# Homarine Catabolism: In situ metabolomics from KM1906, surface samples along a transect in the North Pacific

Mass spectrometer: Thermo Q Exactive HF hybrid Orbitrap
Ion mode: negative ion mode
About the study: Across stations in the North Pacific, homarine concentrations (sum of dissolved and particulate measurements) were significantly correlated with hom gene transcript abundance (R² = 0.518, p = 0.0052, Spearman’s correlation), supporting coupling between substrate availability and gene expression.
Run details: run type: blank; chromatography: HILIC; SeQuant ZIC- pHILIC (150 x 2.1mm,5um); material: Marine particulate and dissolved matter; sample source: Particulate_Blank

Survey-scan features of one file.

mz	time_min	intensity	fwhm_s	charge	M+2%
92.049	18.67	2.6e5	331	-	-
186.078	18.67	7.0e4	11	-	-
311.897	18.67	6.8e4	26	-	-
157.011	18.68	1.1e5	29	-	-
87.019	18.68	6.0e4	13	-	-
152.035	18.68	4.5e4	10	-	-
135.035	18.71	6.9e4	17	-	-
258.921	18.71	6.8e4	10	-	-
255.923	18.71	6.7e4	5	-	-
121.040	18.71	6.7e4	8	-	-
288.958	18.71	6.2e4	39	-	-
170.027	18.71	5.7e4	5	-	-
142.962	18.71	5.7e4	21	-	-
138.066	18.71	4.9e4	4	-	-
195.947	18.73	7.9e4	13	-	-
147.067	18.73	5.9e4	15	-	-
136.947	18.73	5.8e4	6	-	-
141.000	18.74	2.4e5	85	-	-
211.912	18.74	1.7e5	8	-	-
230.967	18.76	6.2e4	9	-	-
325.184	18.77	4.5e4	11	-	-
117.055	18.77	4.1e4	5	-	-
61.001	18.79	2.6e5	26	-	-
212.132	18.79	1.2e5	34	-	-
227.035	18.79	9.5e4	72	-	-
108.019	18.79	5.8e4	13	-	-
111.019	18.79	5.0e4	7	-	-
81.045	18.80	1.2e5	17	-	-
283.630	18.80	4.3e4	21	-	-
112.984	18.80	3.9e4	16	-	-
272.884	18.82	7.2e4	9	-	-
71.013	18.83	6.1e4	12	-	-
151.039	18.83	5.4e4	5	-	-
310.898	18.85	1.0e5	10	-	-
240.934	18.85	4.3e4	7	-	-
78.918	18.86	2.7e5	4	-	-
80.916	18.86	2.5e5	4	-	-
143.070	18.86	8.4e4	17	-	-
92.959	18.86	6.5e4	9	-	-
61.117	18.86	3.4e4	11	-	-
96.969	18.88	2.3e5	15	-	-
98.966	18.88	9.4e4	10	-	-
337.907	18.88	7.5e4	7	-	-
127.050	18.89	5.3e4	12	-	-
111.936	18.91	1.0e5	40	-	-
72.008	18.91	4.6e4	11	-	-
109.941	18.92	2.2e5	48	-	-
139.050	18.92	1.1e5	12	-	-
201.078	18.92	7.6e4	9	-	-
89.013	18.92	7.5e4	15	-	-
185.083	18.92	7.4e4	8	-	-
94.029	18.92	6.5e4	9	-	-
114.985	18.92	5.5e4	4	-	-
128.034	18.92	5.3e4	7	-	-
123.055	18.94	2.0e5	6	-	-
255.923	18.94	5.8e4	34	-	-
173.082	18.95	1.1e5	13	-	-
172.062	18.95	8.8e4	6	-	-
174.067	18.95	6.5e4	10	-	-
110.024	18.95	6.1e4	6	-	-
82.029	18.97	3.5e5	10	-	-
67.029	18.97	9.6e4	9	-	-
103.039	18.97	7.8e4	78	-	-
165.077	18.97	7.3e4	8	-	-
180.957	18.97	7.1e4	80	-	-
84.019	18.97	7.0e4	17	-	-
138.030	18.97	6.7e4	24	-	-
108.039	18.97	6.4e4	6	-	-
206.163	18.97	6.2e4	4	-	-
104.024	18.97	5.7e4	6	-	-
156.056	18.97	5.3e4	8	-	-
134.985	18.97	4.9e4	23	-	-
61.017	18.98	3.2e5	15	-	-
212.235	18.98	1.4e5	13	-	-
216.089	19.00	1.0e5	24	-	-
142.962	19.00	7.7e4	42	-	-
178.061	19.00	6.3e4	7	-	-
116.949	19.00	5.0e4	6	-	-
186.933	19.01	1.1e5	56	-	-
196.946	19.01	5.9e4	10	-	-
254.924	19.01	5.6e4	9	-	-
141.965	19.04	7.3e4	12	-	-
135.035	19.04	6.6e4	17	-	-
135.030	19.04	5.9e4	13	-	-
97.003	19.04	3.9e4	10	-	-
250.963	19.06	4.4e4	12	-	-
184.937	19.07	2.6e5	69	-	-
193.951	19.07	4.7e4	9	-	-
221.445	19.09	1.0e5	13	-	-
108.056	19.09	8.0e4	25	-	-
190.073	19.09	8.0e4	16	-	-
72.992	19.09	5.9e4	18	-	-
158.963	19.10	5.9e4	7	-	-
183.458	19.10	5.0e4	5	-	-
136.947	19.12	8.6e4	31	-	-
61.017	19.13	1.6e5	44	-	-
212.240	19.13	6.0e4	5	-	-
157.086	19.13	4.5e4	5	-	-
200.094	19.15	5.1e4	11	-	-
114.934	19.15	4.5e4	5	-	-
